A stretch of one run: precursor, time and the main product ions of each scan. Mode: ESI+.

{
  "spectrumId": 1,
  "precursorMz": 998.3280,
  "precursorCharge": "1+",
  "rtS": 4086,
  "mz_values": [100.000, 147.066, 149.045, 150.044, 151.041, 167.055, 193.980, 207.032, 209.011, 221.084, 222.085, 223.081, 225.043, 226.043, 227.039, 239.095, 239.164, 240.095, 241.091, 281.051, 282.051, 283.048, 299.061, 300.061, 301.059, 302.057, 346.674, 351.963, 358.998, 361.230, 378.701, 474.436, 537.724, 629.841, 635.299, 954.268],
  "intensity_values": [49, 98, 786, 114, 159, 160, 53, 227, 113, 999, 417, 381, 949, 333, 385, 331, 53, 207, 164, 413, 236, 156, 313, 165, 233, 89, 51, 55, 49, 50, 55, 50, 57, 51, 57, 51]
}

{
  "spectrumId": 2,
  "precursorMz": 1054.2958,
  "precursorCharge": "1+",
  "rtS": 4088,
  "mz_values": [147.065, 149.045, 150.044, 167.055, 207.033, 209.013, 221.085, 222.085, 225.043, 226.043, 239.095, 240.095, 267.000, 268.000, 281.051, 282.052, 285.010, 286.009, 299.062, 300.062, 326.966, 341.018, 342.018, 344.977, 345.977, 355.070, 356.070, 359.029, 360.028, 400.985, 401.988, 415.038, 416.038, 418.989, 429.091, 430.093],
  "intensity_values": [131, 762, 55, 118, 89, 49, 876, 212, 627, 171, 355, 82, 160, 56, 756, 286, 419, 107, 747, 314, 78, 510, 261, 175, 107, 999, 521, 577, 264, 160, 45, 328, 212, 60, 105, 90]
}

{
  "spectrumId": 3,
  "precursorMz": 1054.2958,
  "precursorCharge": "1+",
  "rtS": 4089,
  "mz_values": [147.066, 149.045, 167.055, 207.032, 209.012, 221.084, 225.043, 239.095, 266.999, 281.051, 285.010, 295.103, 299.062, 326.966, 341.018, 344.977, 355.070, 359.028, 400.984, 415.037, 418.995, 429.088, 475.003],
  "intensity_values": [103, 604, 106, 91, 51, 757, 535, 322, 118, 659, 354, 41, 663, 79, 486, 176, 999, 527, 177, 315, 81, 133, 41]
}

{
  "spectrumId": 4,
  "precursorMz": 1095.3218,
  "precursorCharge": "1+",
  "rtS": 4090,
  "mz_values": [469.214, 485.523, 487.498, 489.721, 491.390, 492.575, 498.175, 575.817, 604.849, 633.622, 674.943, 709.702, 711.798, 712.688, 800.828, 816.833, 843.289, 860.906, 868.037, 885.158, 911.870, 978.505, 982.353, 1034.618, 1035.423, 1036.331, 1037.021, 1047.030, 1050.394, 1052.550, 1055.703, 1060.685, 1064.289, 1078.301, 1079.208, 1080.747],
  "intensity_values": [205, 136, 273, 113, 170, 264, 153, 154, 178, 164, 119, 133, 132, 135, 290, 160, 303, 178, 158, 121, 150, 120, 115, 180, 463, 461, 234, 164, 135, 162, 161, 585, 314, 999, 944, 115]
}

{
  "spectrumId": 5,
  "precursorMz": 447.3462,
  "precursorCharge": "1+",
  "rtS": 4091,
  "mz_values": [85.075, 141.067, 148.981, 289.167, 307.241],
  "intensity_values": [275, 812, 114, 999, 376]
}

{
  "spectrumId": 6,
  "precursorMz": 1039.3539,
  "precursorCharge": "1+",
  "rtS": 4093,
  "mz_values": [389.420, 437.445, 456.330, 464.340, 575.633, 576.715, 591.617, 603.766, 605.580, 631.761, 632.890, 643.502, 798.695, 832.526, 836.846, 851.854, 870.116, 877.712, 880.986, 950.740, 952.165, 979.673, 980.906, 983.320, 985.928, 986.880, 995.182, 996.997, 1000.810, 1003.872, 1005.018, 1006.821, 1012.801, 1021.198, 1022.077, 1023.085],
  "intensity_values": [102, 98, 99, 614, 173, 288, 68, 366, 163, 233, 128, 81, 122, 74, 211, 182, 77, 157, 108, 119, 103, 390, 183, 78, 255, 999, 94, 104, 110, 198, 268, 152, 88, 546, 393, 146]
}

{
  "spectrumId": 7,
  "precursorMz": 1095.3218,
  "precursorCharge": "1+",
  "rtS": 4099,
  "mz_values": [372.314, 484.482, 485.532, 490.418, 492.554, 550.740, 557.861, 578.408, 603.800, 604.837, 605.682, 641.566, 676.988, 708.786, 735.792, 771.680, 798.680, 808.532, 827.121, 871.185, 956.769, 964.836, 992.268, 1007.106, 1008.182, 1013.328, 1020.884, 1022.015, 1035.002, 1037.016, 1039.379, 1051.213, 1059.142, 1063.350, 1077.193, 1078.166],
  "intensity_values": [102, 170, 134, 150, 125, 183, 93, 95, 254, 179, 99, 127, 151, 117, 171, 178, 195, 110, 182, 124, 218, 93, 103, 228, 236, 132, 107, 118, 99, 369, 96, 153, 105, 123, 401, 999]
}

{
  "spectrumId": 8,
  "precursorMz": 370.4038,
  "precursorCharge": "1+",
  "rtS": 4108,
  "mz_values": [95.120, 106.100, 121.158, 135.067, 147.179, 148.119, 149.087, 150.187, 161.188, 162.182, 178.139, 179.174, 189.167, 201.233, 227.208, 230.240, 233.257, 243.304, 244.229, 248.261, 251.114, 257.323, 259.323, 281.111, 282.232, 283.258, 286.030, 288.323, 300.224, 309.354, 310.263, 327.282, 330.235, 361.760, 362.428],
  "intensity_values": [162, 198, 113, 398, 393, 228, 219, 156, 533, 510, 161, 136, 545, 150, 102, 225, 432, 431, 999, 293, 145, 284, 162, 127, 255, 173, 288, 621, 321, 309, 487, 125, 114, 111, 110]
}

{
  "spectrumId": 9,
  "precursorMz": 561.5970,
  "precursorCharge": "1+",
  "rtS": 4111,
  "mz_values": [123.003, 125.103, 137.073, 155.129, 165.166, 179.081, 193.160, 207.215, 239.272, 253.244, 264.281, 267.278, 281.310, 292.315, 309.384, 333.275, 337.366, 351.375, 365.441, 379.375, 393.407, 435.534, 449.531, 463.547, 487.525, 491.589, 501.489, 505.659, 525.693, 534.656, 543.598, 544.502],
  "intensity_values": [107, 46, 100, 40, 200, 92, 85, 76, 54, 84, 66, 62, 94, 52, 124, 46, 106, 154, 112, 108, 131, 142, 78, 54, 51, 88, 52, 111, 41, 354, 999, 415]
}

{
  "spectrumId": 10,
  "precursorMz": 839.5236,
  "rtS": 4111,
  "mz_values": [146.982, 184.073, 654.614, 655.619, 656.624, 774.538, 778.609, 779.612, 780.616],
  "intensity_values": [131, 525, 123, 820, 554, 42, 98, 999, 818]
}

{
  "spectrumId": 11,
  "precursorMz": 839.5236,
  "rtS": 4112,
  "mz_values": [655.773, 656.723, 762.594, 778.773, 779.727, 780.722],
  "intensity_values": [56, 63, 42, 75, 999, 831]
}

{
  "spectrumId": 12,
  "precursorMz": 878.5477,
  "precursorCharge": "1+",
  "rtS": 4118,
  "mz_values": [184.026, 346.201, 395.365, 508.009, 594.435, 596.757, 606.267, 610.749, 621.925, 639.607, 640.565, 677.939, 694.856, 695.734, 737.916, 760.796, 761.888, 774.542, 777.015, 788.868, 796.808, 800.476, 810.704, 815.093, 818.702, 819.792, 820.810, 825.876, 833.893, 835.943, 847.145, 848.966, 859.880, 860.911, 862.013, 870.648],
  "intensity_values": [357, 94, 85, 121, 122, 148, 109, 176, 110, 406, 295, 88, 182, 189, 664, 121, 107, 108, 173, 95, 158, 81, 108, 160, 519, 928, 101, 179, 117, 264, 160, 84, 308, 999, 107, 87]
}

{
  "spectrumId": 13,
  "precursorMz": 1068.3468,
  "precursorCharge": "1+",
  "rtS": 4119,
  "mz_values": [147.066, 149.045, 150.044, 167.055, 207.032, 209.012, 221.084, 222.085, 225.043, 226.043, 239.095, 240.096, 281.051, 282.051, 285.009, 295.103, 296.104, 299.062, 300.062, 355.070, 356.071, 369.121],
  "intensity_values": [100, 532, 47, 96, 165, 65, 999, 223, 826, 175, 392, 104, 383, 110, 58, 156, 55, 351, 123, 100, 58, 55]
}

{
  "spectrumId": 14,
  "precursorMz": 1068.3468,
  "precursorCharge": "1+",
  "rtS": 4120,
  "mz_values": [147.066, 149.045, 167.055, 207.032, 209.012, 221.084, 225.043, 239.095, 281.051, 285.010, 295.103, 299.062, 355.070, 369.121],
  "intensity_values": [76, 499, 96, 144, 56, 999, 794, 400, 368, 54, 171, 370, 117, 46]
}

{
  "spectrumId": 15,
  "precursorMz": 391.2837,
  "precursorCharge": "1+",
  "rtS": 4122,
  "mz_values": [71.072, 113.070, 148.995, 166.998, 261.228, 279.171],
  "intensity_values": [116, 253, 999, 250, 103, 838]
}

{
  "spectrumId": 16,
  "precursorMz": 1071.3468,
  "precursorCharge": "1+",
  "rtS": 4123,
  "mz_values": [147.066, 149.045, 150.044, 151.042, 167.055, 207.032, 208.032, 209.012, 221.084, 222.085, 223.081, 225.043, 226.043, 227.039, 239.095, 240.096, 241.092, 267.000, 281.051, 282.051, 283.049, 285.010, 299.062, 300.062, 301.059, 355.070],
  "intensity_values": [131, 799, 110, 112, 140, 202, 55, 104, 999, 318, 223, 979, 367, 230, 417, 158, 70, 40, 358, 193, 133, 90, 379, 195, 118, 47]
}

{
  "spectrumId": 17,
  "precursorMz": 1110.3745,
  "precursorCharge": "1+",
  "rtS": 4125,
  "mz_values": [485.544, 508.523, 528.420, 537.655, 563.645, 607.711, 634.693, 667.894, 815.804, 826.285, 837.808, 838.900, 840.021, 854.787, 859.825, 878.315, 890.904, 921.734, 923.045, 980.133, 981.156, 986.850, 1003.979, 1004.986, 1006.206, 1034.031, 1042.797, 1049.035, 1051.128, 1052.277, 1054.183, 1058.188, 1066.137, 1076.842, 1093.242, 1094.344],
  "intensity_values": [152, 258, 112, 87, 116, 90, 95, 116, 90, 113, 125, 310, 112, 94, 104, 100, 93, 124, 108, 90, 173, 223, 155, 116, 159, 157, 89, 230, 288, 178, 112, 146, 170, 240, 999, 339]
}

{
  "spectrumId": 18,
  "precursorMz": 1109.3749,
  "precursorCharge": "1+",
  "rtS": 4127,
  "mz_values": [388.391, 391.300, 484.661, 504.651, 505.609, 506.457, 508.592, 526.412, 552.764, 614.999, 642.979, 660.842, 662.677, 723.720, 726.954, 737.990, 811.840, 837.830, 838.941, 858.534, 922.066, 927.949, 935.359, 935.983, 964.976, 985.895, 1022.294, 1035.968, 1039.733, 1048.253, 1052.305, 1065.447, 1076.003, 1092.133, 1093.042, 1101.835],
  "intensity_values": [133, 100, 98, 223, 240, 399, 153, 128, 163, 227, 147, 80, 154, 187, 116, 159, 92, 233, 228, 123, 346, 237, 180, 123, 107, 249, 97, 125, 184, 281, 172, 128, 174, 999, 304, 166]
}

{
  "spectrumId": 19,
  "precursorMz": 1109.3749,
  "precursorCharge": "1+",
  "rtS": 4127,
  "mz_values": [313.153, 388.419, 484.350, 498.396, 501.528, 504.326, 505.424, 555.573, 605.771, 606.736, 688.137, 778.845, 809.938, 837.986, 840.929, 847.438, 932.352, 934.150, 961.876, 965.356, 991.045, 1007.128, 1022.061, 1033.782, 1038.322, 1040.094, 1047.182, 1049.607, 1051.111, 1065.207, 1066.280, 1071.896, 1090.239, 1091.149, 1092.272, 1100.031],
  "intensity_values": [139, 380, 245, 107, 230, 787, 427, 155, 106, 107, 164, 123, 123, 195, 185, 196, 211, 161, 284, 270, 223, 134, 130, 141, 168, 145, 421, 167, 461, 207, 218, 228, 153, 999, 655, 296]
}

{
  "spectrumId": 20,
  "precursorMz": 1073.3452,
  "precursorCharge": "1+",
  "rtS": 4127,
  "mz_values": [147.066, 149.045, 150.044, 151.042, 167.056, 207.032, 209.029, 221.084, 222.085, 223.081, 224.082, 225.043, 226.043, 227.040, 228.039, 239.095, 240.095, 241.092, 242.094, 281.050, 282.051, 283.048, 284.050, 295.103, 297.100, 299.062, 300.062, 301.059, 302.060, 357.065, 451.177, 498.165, 548.334, 590.519, 729.484, 802.209],
  "intensity_values": [167, 824, 157, 227, 114, 150, 59, 999, 464, 548, 107, 982, 419, 534, 80, 470, 213, 147, 66, 338, 166, 240, 69, 107, 83, 323, 253, 280, 86, 92, 58, 57, 54, 57, 64, 54]
}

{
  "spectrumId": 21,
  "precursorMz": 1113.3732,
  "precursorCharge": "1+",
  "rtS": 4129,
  "mz_values": [328.302, 413.300, 480.260, 501.492, 509.527, 512.492, 590.850, 748.777, 750.953, 784.065, 784.877, 842.742, 855.930, 860.533, 861.921, 865.949, 868.262, 869.965, 871.041, 924.125, 952.937, 965.161, 981.610, 987.137, 995.200, 1028.668, 1037.518, 1052.349, 1053.166, 1054.074, 1059.306, 1070.199, 1077.566, 1095.394, 1096.390, 1097.062],
  "intensity_values": [216, 246, 272, 382, 200, 302, 209, 236, 312, 323, 247, 334, 245, 390, 211, 198, 235, 230, 412, 298, 325, 288, 253, 354, 305, 337, 270, 251, 407, 474, 249, 353, 478, 505, 999, 208]
}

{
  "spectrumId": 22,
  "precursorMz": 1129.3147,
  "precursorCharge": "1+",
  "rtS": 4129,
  "mz_values": [147.066, 149.045, 167.056, 207.033, 209.012, 221.084, 222.085, 225.043, 226.043, 227.038, 239.095, 266.999, 281.051, 282.051, 283.049, 285.010, 286.010, 287.007, 299.062, 300.062, 301.059, 324.987, 326.965, 341.018, 342.018, 343.017, 344.976, 345.976, 355.070, 356.070, 357.068, 359.028, 360.029, 361.026, 400.984, 401.986],
  "intensity_values": [149, 999, 198, 165, 105, 838, 165, 886, 154, 106, 329, 250, 757, 215, 151, 649, 195, 123, 674, 204, 142, 119, 111, 518, 181, 154, 273, 106, 364, 125, 112, 544, 198, 168, 226, 110]
}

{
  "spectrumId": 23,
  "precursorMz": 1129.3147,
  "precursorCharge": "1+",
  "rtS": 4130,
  "mz_values": [147.066, 149.045, 150.044, 167.055, 207.032, 221.084, 222.085, 225.043, 226.043, 239.095, 240.096, 266.999, 281.051, 282.051, 285.010, 286.009, 295.103, 299.062, 300.062, 324.986, 326.965, 341.017, 342.018, 344.976, 345.976, 355.070, 356.070, 359.028, 360.029, 400.985, 401.985, 415.036, 416.037, 418.996, 429.088, 430.090],
  "intensity_values": [134, 818, 70, 156, 124, 988, 190, 730, 144, 400, 80, 144, 723, 226, 458, 121, 53, 717, 213, 57, 75, 610, 263, 167, 63, 999, 403, 684, 273, 189, 116, 258, 153, 83, 171, 93]
}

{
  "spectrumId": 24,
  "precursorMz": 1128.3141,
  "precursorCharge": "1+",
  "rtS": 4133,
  "mz_values": [147.066, 149.045, 167.055, 207.032, 209.011, 221.084, 225.043, 239.095, 266.999, 281.051, 285.010, 295.104, 299.062, 324.986, 326.965, 341.017, 344.976, 355.070, 359.028, 400.985, 415.037, 418.995, 429.088, 475.000],
  "intensity_values": [125, 686, 118, 112, 53, 883, 685, 389, 153, 704, 416, 44, 664, 46, 78, 676, 189, 999, 730, 211, 301, 90, 204, 52]
}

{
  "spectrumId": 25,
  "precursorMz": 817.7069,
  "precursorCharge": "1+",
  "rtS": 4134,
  "mz_values": [183.984, 184.986, 185.986, 799.797],
  "intensity_values": [999, 227, 72, 243]
}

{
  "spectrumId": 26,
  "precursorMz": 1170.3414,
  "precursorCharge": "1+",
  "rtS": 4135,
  "mz_values": [434.836, 453.360, 466.420, 524.284, 532.582, 542.408, 546.501, 560.405, 573.716, 595.688, 596.507, 611.540, 617.660, 623.713, 693.542, 772.720, 777.815, 837.763, 919.736, 943.208, 962.058, 985.206, 1005.237, 1013.959, 1029.150, 1045.132, 1070.154, 1081.151, 1089.757, 1097.169, 1109.560, 1112.747, 1118.474, 1144.130, 1153.150, 1154.093],
  "intensity_values": [418, 217, 231, 195, 797, 347, 667, 205, 453, 240, 307, 375, 319, 303, 204, 568, 209, 677, 832, 244, 492, 234, 292, 276, 319, 310, 223, 436, 239, 357, 270, 343, 389, 313, 999, 560]
}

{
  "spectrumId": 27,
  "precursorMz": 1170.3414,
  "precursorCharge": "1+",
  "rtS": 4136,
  "mz_values": [346.111, 448.339, 515.238, 533.104, 543.344, 546.660, 554.866, 558.829, 563.547, 566.468, 568.783, 591.699, 592.607, 593.703, 610.701, 616.748, 620.633, 758.501, 787.017, 838.255, 838.899, 915.136, 952.038, 962.388, 972.253, 998.100, 1038.350, 1056.245, 1063.465, 1082.386, 1093.468, 1110.245, 1116.229, 1152.199, 1152.997, 1154.000],
  "intensity_values": [83, 78, 152, 119, 299, 214, 143, 159, 91, 71, 216, 98, 87, 370, 163, 159, 392, 125, 410, 200, 198, 100, 76, 138, 162, 94, 130, 116, 91, 107, 149, 336, 90, 999, 350, 144]
}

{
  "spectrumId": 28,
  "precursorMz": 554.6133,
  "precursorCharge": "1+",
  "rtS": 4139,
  "mz_values": [296.718, 297.764, 535.994],
  "intensity_values": [297, 367, 999]
}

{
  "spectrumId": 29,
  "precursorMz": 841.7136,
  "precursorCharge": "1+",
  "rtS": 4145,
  "mz_values": [183.990, 781.857, 782.773, 783.818, 823.777],
  "intensity_values": [999, 50, 154, 56, 347]
}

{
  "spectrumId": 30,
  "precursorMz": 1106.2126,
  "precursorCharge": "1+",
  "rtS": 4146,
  "mz_values": [296.331, 552.609, 553.612, 554.615, 555.616],
  "intensity_values": [53, 587, 999, 445, 49]
}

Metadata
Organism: Homo sapiens
Mass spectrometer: LTQ Orbitrap Velos
Study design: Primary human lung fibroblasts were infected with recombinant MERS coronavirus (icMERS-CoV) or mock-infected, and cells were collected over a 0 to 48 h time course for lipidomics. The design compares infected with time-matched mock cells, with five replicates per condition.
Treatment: icMERS-CoV infection
Material: primary lung fibroblasts
Method: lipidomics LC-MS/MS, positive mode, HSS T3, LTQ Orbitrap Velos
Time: 12 h
Title: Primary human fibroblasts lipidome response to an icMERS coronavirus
